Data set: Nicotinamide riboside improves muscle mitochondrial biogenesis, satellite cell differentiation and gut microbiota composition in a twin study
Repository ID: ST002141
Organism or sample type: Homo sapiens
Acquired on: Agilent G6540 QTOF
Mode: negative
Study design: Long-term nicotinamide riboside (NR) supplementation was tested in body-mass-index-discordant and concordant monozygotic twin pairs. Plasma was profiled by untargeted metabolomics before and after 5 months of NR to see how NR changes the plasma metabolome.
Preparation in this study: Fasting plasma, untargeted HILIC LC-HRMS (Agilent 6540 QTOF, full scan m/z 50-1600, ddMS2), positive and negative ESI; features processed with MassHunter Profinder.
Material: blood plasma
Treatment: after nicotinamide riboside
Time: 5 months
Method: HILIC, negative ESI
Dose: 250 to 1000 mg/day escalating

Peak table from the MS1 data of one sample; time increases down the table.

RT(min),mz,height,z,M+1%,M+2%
5.66,456.990,9.4e2,-,-,-
5.66,364.999,9.2e2,-,-,-
5.67,587.002,1.2e3,-,-,-
5.67,467.005,9.6e2,-,-,-
5.67,633.003,9.3e2,-,-,-
5.67,506.994,9.1e2,-,-,-
5.68,356.993,1.1e3,-,-,-
5.68,318.983,1.0e3,-,-,-
5.69,290.989,1.2e3,-,-,-
5.69,640.992,9.3e2,-,-,-
5.69,384.999,9.1e2,-,-,-
5.69,330.991,9.0e2,-,-,-
5.70,314.992,1.4e3,-,-,-
5.70,462.995,1.0e3,-,-,-
5.70,256.987,9.8e2,-,-,-
5.71,344.986,1.2e3,-,-,-
5.71,436.995,9.9e2,-,-,-
5.71,777.004,9.1e2,-,-,-
5.71,334.995,9.0e2,-,-,-
5.72,466.993,1.2e3,-,-,-
5.72,392.989,9.6e2,-,-,-
5.72,372.997,9.3e2,-,-,-
5.73,130.062,1.4e3,-,-,-
5.73,600.999,1.0e3,-,-,-
5.73,535.001,1.0e3,-,-,-
5.73,662.999,1.0e3,-,-,-
5.73,502.997,9.2e2,-,-,-
5.74,382.995,1.0e3,-,-,-
5.74,499.001,9.4e2,-,-,-
5.75,505.002,1.0e3,-,-,-
5.75,428.997,1.0e3,-,-,-
5.75,426.986,9.6e2,-,-,-
5.75,671.000,9.2e2,-,-,-
5.75,707.001,8.9e2,-,-,-
5.76,218.989,1.4e3,-,-,-
5.76,729.000,9.1e2,-,-,-
5.76,389.000,9.0e2,-,-,-
5.77,374.991,1.3e3,-,-,-
5.77,622.997,1.0e3,-,-,-
5.77,420.997,9.4e2,-,-,-
5.78,468.994,1.1e3,-,-,-
5.78,549.000,1.1e3,-,-,-
5.78,352.994,1.1e3,-,-,-
5.78,420.993,1.1e3,-,-,-
5.78,392.993,1.0e3,-,-,-
5.78,615.000,9.9e2,-,-,-
5.78,456.994,9.8e2,-,-,-
5.78,510.996,9.6e2,-,-,-
5.78,637.001,9.5e2,-,-,-
5.78,560.994,9.1e2,-,-,-
5.78,697.000,9.0e2,-,-,-
5.78,460.992,8.9e2,-,-,-
5.79,390.999,1.4e3,-,-,-
5.79,226.995,1.3e3,-,-,-
5.79,494.994,1.3e3,-,-,-
5.79,434.993,1.2e3,-,-,-
5.79,262.994,1.2e3,-,-,-
5.79,324.993,1.2e3,-,-,-
5.79,135.030,1.1e3,-,-,-
5.79,444.991,1.0e3,-,-,-
5.79,516.997,1.0e3,-,-,-
5.79,438.995,9.8e2,-,-,-
5.79,744.999,9.8e2,-,-,-
5.79,580.993,9.8e2,-,-,-
5.79,523.002,9.6e2,-,-,-
5.79,536.999,9.6e2,-,-,-
5.79,478.999,9.5e2,-,-,-
5.79,422.999,9.3e2,-,-,-
5.79,584.997,8.9e2,-,-,-
5.80,300.993,1.3e3,-,-,-
5.80,681.002,1.2e3,-,-,-
5.80,408.994,1.2e3,-,-,-
5.80,544.993,1.0e3,-,-,-
5.80,581.004,1.0e3,-,-,-
5.80,486.995,1.0e3,-,-,-
5.80,315.040,1.0e3,-,-,-
5.80,715.004,9.9e2,-,-,-
5.80,322.994,9.9e2,-,-,-
5.80,552.996,9.5e2,-,-,-
5.80,514.998,9.3e2,-,-,-
5.80,570.999,9.1e2,-,-,-
5.80,724.999,8.9e2,-,-,-
5.81,340.999,1.1e3,-,-,-
5.81,292.987,1.1e3,-,-,-
5.81,496.997,1.1e3,-,-,-
5.81,547.000,1.0e3,-,-,-
5.81,743.004,9.3e2,-,-,-
5.81,330.986,9.2e2,-,-,-
5.83,400.995,1.3e3,-,-,-
5.84,386.992,1.3e3,-,-,-
5.84,394.984,1.0e3,-,-,-
5.84,368.995,8.9e2,-,-,-
5.85,542.999,9.8e2,-,-,-
5.85,683.003,9.8e2,-,-,-
5.87,376.989,1.3e3,-,-,-
5.87,730.999,1.1e3,-,-,-
5.87,366.992,9.0e2,-,-,-
5.88,584.987,1.1e3,-,-,-
5.88,646.998,9.6e2,-,-,-
5.88,446.994,9.3e2,-,-,-
5.88,532.996,9.1e2,-,-,-
5.88,907.005,9.0e2,-,-,-
5.89,472.994,9.8e2,-,-,-
5.89,651.003,9.6e2,-,-,-
5.90,566.994,1.2e3,-,-,-
5.90,450.992,1.2e3,-,-,-
5.90,590.998,9.1e2,-,-,-
5.90,416.998,9.0e2,-,-,-
5.91,607.002,1.0e3,-,-,-
5.91,582.997,9.6e2,-,-,-
5.91,669.000,9.6e2,-,-,-
5.92,616.996,9.2e2,-,-,-
5.93,344.985,1.4e3,-,-,-
5.93,620.997,1.1e3,-,-,-
5.94,508.994,1.0e3,-,-,-
5.94,502.999,9.4e2,-,-,-
5.94,346.994,9.3e2,-,-,-
5.94,392.986,9.3e2,-,-,-
5.94,719.002,9.2e2,-,-,-
5.94,520.993,9.1e2,-,-,-
5.95,472.999,1.3e3,-,-,-
5.95,418.992,1.2e3,-,-,-
5.95,564.998,1.1e3,-,-,-
5.95,665.003,1.0e3,-,-,-
5.95,733.002,9.9e2,-,-,-
5.95,696.996,9.5e2,-,-,-
5.95,322.999,9.4e2,-,-,-
5.96,370.994,1.0e3,-,-,-
5.96,330.997,9.8e2,-,-,-
5.96,631.000,9.7e2,-,-,-
5.96,522.995,9.5e2,-,-,-
5.96,589.001,9.4e2,-,-,-
5.97,554.998,1.2e3,-,-,-
5.97,519.000,1.2e3,-,-,-
5.97,432.995,1.1e3,-,-,-
5.97,494.985,9.3e2,-,-,-
5.97,652.997,9.2e2,-,-,-
5.98,340.992,1.2e3,-,-,-
5.98,228.992,1.2e3,-,-,-
5.98,452.998,1.1e3,-,-,-
5.99,186.103,1.1e3,-,-,-
6.00,372.994,1.2e3,-,-,-
6.00,512.994,1.1e3,-,-,-
6.00,505.000,9.5e2,-,-,-
6.00,500.994,9.3e2,-,-,-
6.00,284.997,9.1e2,-,-,-
6.01,423.003,1.0e3,-,-,-
6.01,382.997,1.0e3,-,-,-
6.01,630.995,9.9e2,-,-,-
6.02,418.995,1.2e3,-,-,-
6.02,366.989,9.8e2,-,-,-
6.03,468.989,1.0e3,-,-,-
6.03,486.998,9.7e2,-,-,-
6.03,250.994,9.1e2,-,-,-
6.04,384.993,1.2e3,-,-,-
6.04,296.997,1.2e3,-,-,-
6.04,324.994,1.2e3,-,-,-
6.04,490.993,1.1e3,-,-,-
6.04,373.000,1.0e3,-,-,-
6.04,654.999,9.1e2,-,-,-
6.05,318.988,1.2e3,-,-,-
6.05,408.995,1.2e3,-,-,-
6.05,341.000,1.1e3,-,-,-
6.05,306.995,1.1e3,-,-,-
6.05,446.990,1.0e3,-,-,-
6.05,378.999,1.0e3,-,-,-
6.05,542.998,9.8e2,-,-,-
6.05,438.998,9.6e2,-,-,-
6.05,298.996,9.1e2,-,-,-
6.05,531.000,9.0e2,-,-,-
6.05,443.000,8.9e2,-,-,-
6.06,356.994,1.4e3,-,-,-
6.06,334.990,1.2e3,-,-,-
6.06,259.002,1.2e3,-,-,-
6.06,438.992,1.0e3,-,-,-
6.06,348.993,1.0e3,-,-,-
6.06,208.986,9.7e2,-,-,-
6.06,424.991,9.7e2,-,-,-
6.06,657.002,9.6e2,-,-,-
6.06,458.993,9.2e2,-,-,-
6.07,422.997,1.3e3,-,-,-
6.07,502.994,1.1e3,-,-,-
6.07,394.988,1.1e3,-,-,-
6.07,344.988,1.0e3,-,-,-
6.07,436.992,9.7e2,-,-,-
6.07,628.998,9.6e2,-,-,-
6.07,632.997,9.4e2,-,-,-
6.08,466.994,1.1e3,-,-,-
6.08,570.994,1.0e3,-,-,-
6.08,524.998,9.6e2,-,-,-
6.08,937.012,9.5e2,-,-,-
6.08,827.007,9.2e2,-,-,-
6.08,659.000,8.9e2,-,-,-
6.09,433.002,9.9e2,-,-,-
6.09,456.992,9.8e2,-,-,-
6.09,568.995,9.6e2,-,-,-
6.09,400.995,9.2e2,-,-,-
6.09,736.999,9.1e2,-,-,-
6.09,180.989,9.0e2,-,-,-
6.10,406.997,1.0e3,-,-,-
6.11,793.004,1.0e3,-,-,-
6.11,324.991,1.0e3,-,-,-
6.11,538.996,9.8e2,-,-,-
6.11,252.989,9.5e2,-,-,-
6.11,598.996,9.0e2,-,-,-
6.12,344.984,1.1e3,-,-,-
6.14,454.996,1.1e3,-,-,-
6.14,446.996,1.1e3,-,-,-
6.14,640.999,1.1e3,-,-,-
6.14,370.993,9.4e2,-,-,-
6.15,368.990,1.2e3,-,-,-
6.15,592.998,9.4e2,-,-,-
6.15,436.997,9.2e2,-,-,-
6.16,729.002,9.8e2,-,-,-
6.16,430.998,9.5e2,-,-,-
6.16,498.993,9.4e2,-,-,-
6.16,699.004,9.3e2,-,-,-
6.16,789.003,8.9e2,-,-,-
6.16,679.006,8.9e2,-,-,-
6.17,612.998,1.0e3,-,-,-
6.18,505.004,9.3e2,-,-,-
6.20,619.003,1.3e3,-,-,-
6.20,426.987,9.2e2,-,-,-
6.21,344.987,1.3e3,-,-,-
6.21,256.986,1.2e3,-,-,-
6.21,448.997,1.1e3,-,-,-
6.21,540.996,1.1e3,-,-,-
6.21,503.004,9.0e2,-,-,-
6.23,390.995,1.2e3,-,-,-
6.23,651.005,1.1e3,-,-,-
6.23,341.000,1.1e3,-,-,-
6.23,663.001,9.5e2,-,-,-
6.24,648.999,1.1e3,-,-,-
6.24,356.999,1.1e3,-,-,-
6.24,569.002,9.4e2,-,-,-
6.24,665.000,9.3e2,-,-,-
6.25,285.000,9.8e2,-,-,-
6.25,258.999,9.6e2,-,-,-
6.25,508.987,9.5e2,-,-,-
6.25,584.998,9.4e2,-,-,-
6.25,550.993,9.1e2,-,-,-
6.26,381.101,1.4e3,-,-,-
6.26,391.000,1.3e3,-,-,-
6.26,400.991,1.3e3,-,-,-
6.26,396.993,1.2e3,-,-,-
6.26,602.998,1.2e3,-,-,-
6.26,516.995,1.1e3,-,-,-
6.26,410.993,1.1e3,-,-,-
6.26,406.993,1.1e3,-,-,-
6.26,466.996,1.0e3,-,-,-
6.26,745.002,1.0e3,-,-,-
6.26,412.997,9.7e2,-,-,-
6.26,420.997,9.6e2,-,-,-
6.26,512.999,9.3e2,-,-,-
6.26,354.990,9.1e2,-,-,-
6.26,476.997,9.0e2,-,-,-
6.27,315.041,1.2e3,-,-,-
6.27,470.995,1.2e3,-,-,-
6.27,434.995,1.2e3,-,-,-
6.27,490.994,1.1e3,-,-,-
6.27,573.000,1.1e3,-,-,-
6.27,518.993,1.1e3,-,-,-
6.27,484.998,1.1e3,-,-,-
6.27,281.036,1.0e3,-,-,-
6.27,376.995,1.0e3,-,-,-
6.27,252.994,9.8e2,-,-,-
6.27,468.999,9.7e2,-,-,-
6.27,296.996,9.6e2,-,-,-
6.27,534.998,9.6e2,-,-,-
6.27,546.997,9.5e2,-,-,-
6.27,456.999,9.2e2,-,-,-
6.28,418.992,1.1e3,-,-,-
6.28,294.985,1.1e3,-,-,-
6.28,318.991,1.0e3,-,-,-
6.28,426.995,9.7e2,-,-,-
6.28,713.005,9.3e2,-,-,-
6.28,304.991,9.1e2,-,-,-
6.29,268.987,1.4e3,-,-,-
6.29,300.996,1.2e3,-,-,-
6.29,438.994,1.1e3,-,-,-
6.29,338.995,1.1e3,-,-,-
6.29,555.005,1.0e3,-,-,-
6.29,372.998,9.8e2,-,-,-
6.29,574.998,9.6e2,-,-,-
6.29,677.001,9.4e2,-,-,-
6.29,556.998,9.3e2,-,-,-
6.29,741.006,9.1e2,-,-,-
6.29,460.999,9.0e2,-,-,-
6.29,382.997,8.9e2,-,-,-
6.29,611.007,8.9e2,-,-,-
6.30,440.996,1.4e3,-,-,-
6.30,230.989,1.1e3,-,-,-
6.30,299.920,1.0e3,-,-,-
6.30,566.996,9.7e2,-,-,-
6.30,679.002,9.2e2,-,-,-
6.30,560.998,9.1e2,-,-,-
6.30,562.999,9.0e2,-,-,-
6.31,356.994,1.2e3,-,-,-
6.31,646.995,9.1e2,-,-,-
6.32,368.990,1.1e3,-,-,-
6.33,314.989,9.1e2,-,-,-
6.34,418.996,1.2e3,-,-,-
6.34,532.998,1.1e3,-,-,-
6.35,352.992,1.1e3,-,-,-
6.35,552.990,1.0e3,-,-,-
6.35,576.994,9.1e2,-,-,-
6.38,346.991,1.1e3,-,-,-
6.38,384.996,9.6e2,-,-,-
6.38,436.990,9.3e2,-,-,-
6.39,1405.012,1.1e3,-,-,-
6.39,430.996,9.7e2,-,-,-
6.40,342.993,1.1e3,-,-,-
6.40,605.001,1.0e3,-,-,-
6.40,392.992,1.0e3,-,-,-
6.40,346.996,1.0e3,-,-,-
6.40,499.001,9.8e2,-,-,-
6.41,693.007,1.2e3,-,-,-
6.41,230.988,1.0e3,-,-,-
6.41,338.991,1.0e3,-,-,-
6.41,1381.024,1.0e3,1,99,-
6.41,488.993,9.3e2,-,-,-
6.42,422.998,1.1e3,-,-,-
6.42,220.988,9.4e2,-,-,-
6.43,711.989,1.3e3,-,-,-
6.43,440.992,1.1e3,-,-,-
6.43,370.996,1.1e3,-,-,-
6.44,1057.998,1.2e3,-,-,-
6.44,232.934,1.0e3,-,-,-
6.44,537.001,9.9e2,-,-,-
6.44,350.991,9.4e2,-,-,-
6.44,294.989,9.2e2,-,-,-
6.45,308.996,1.2e3,-,-,-
6.45,450.996,1.1e3,-,-,-
6.46,1057.000,9.9e2,-,-,-
6.46,681.000,9.1e2,-,-,-
6.47,348.992,1.2e3,-,-,-
6.47,250.996,1.1e3,-,-,-
6.47,660.999,1.0e3,-,-,-
6.47,318.986,1.0e3,-,-,-
6.47,252.991,1.0e3,-,-,-
6.47,601.001,9.4e2,-,-,-
6.47,506.990,9.3e2,-,-,-
6.47,420.996,9.2e2,-,-,-
6.48,390.998,1.2e3,-,-,-
6.48,226.994,1.2e3,-,-,-
6.48,394.990,1.0e3,-,-,-
6.48,422.995,1.0e3,-,-,-
6.48,372.992,9.9e2,-,-,-
6.49,346.001,1.3e3,-,-,-
6.49,599.007,9.7e2,-,-,-
6.49,474.993,9.6e2,-,-,-
6.49,513.004,8.9e2,-,-,-
6.50,554.995,1.1e3,-,-,-
6.50,464.998,1.1e3,-,-,-
6.50,392.997,1.0e3,-,-,-
6.50,1080.990,9.3e2,-,-,-
6.50,228.992,9.2e2,-,-,-
6.51,866.108,1.1e3,-,-,-
6.51,426.990,1.1e3,-,-,-
6.51,610.996,9.3e2,-,-,-
6.52,146.046,1.5e3,-,-,-
6.52,711.001,1.1e3,-,-,-
6.52,637.000,1.0e3,-,-,-
6.52,364.994,9.1e2,-,-,-
6.53,410.994,9.5e2,-,-,-
6.53,436.999,9.0e2,-,-,-
6.53,612.995,8.9e2,-,-,-
6.53,520.995,8.9e2,-,-,-
6.54,683.003,9.8e2,-,-,-
6.54,734.985,9.4e2,-,-,-
6.54,346.993,9.1e2,-,-,-
6.55,432.997,1.1e3,-,-,-
6.55,466.993,1.1e3,-,-,-
6.55,384.997,9.8e2,-,-,-
6.55,320.995,9.0e2,-,-,-
6.56,482.995,1.2e3,-,-,-
6.57,558.998,1.4e3,-,-,-
6.57,631.002,1.2e3,-,-,-
6.57,438.999,1.1e3,-,-,-
6.57,590.994,9.5e2,-,-,-
6.58,434.994,1.3e3,-,-,-
6.58,400.995,1.2e3,-,-,-
6.58,306.997,1.1e3,-,-,-
6.58,406.995,1.0e3,-,-,-
6.58,426.985,9.9e2,-,-,-
6.58,284.997,9.0e2,-,-,-
6.59,309.000,1.3e3,-,-,-
6.59,488.997,1.2e3,-,-,-
6.59,567.003,9.7e2,-,-,-
6.59,500.994,9.5e2,-,-,-
6.59,240.993,9.1e2,-,-,-
6.60,438.992,1.1e3,-,-,-
6.60,727.004,1.1e3,-,-,-
6.60,318.987,1.0e3,-,-,-
6.60,725.001,9.2e2,-,-,-
6.61,410.991,1.1e3,-,-,-
6.61,569.001,9.7e2,-,-,-
6.62,350.993,1.0e3,-,-,-
6.63,404.989,1.2e3,-,-,-
6.63,434.989,1.1e3,-,-,-
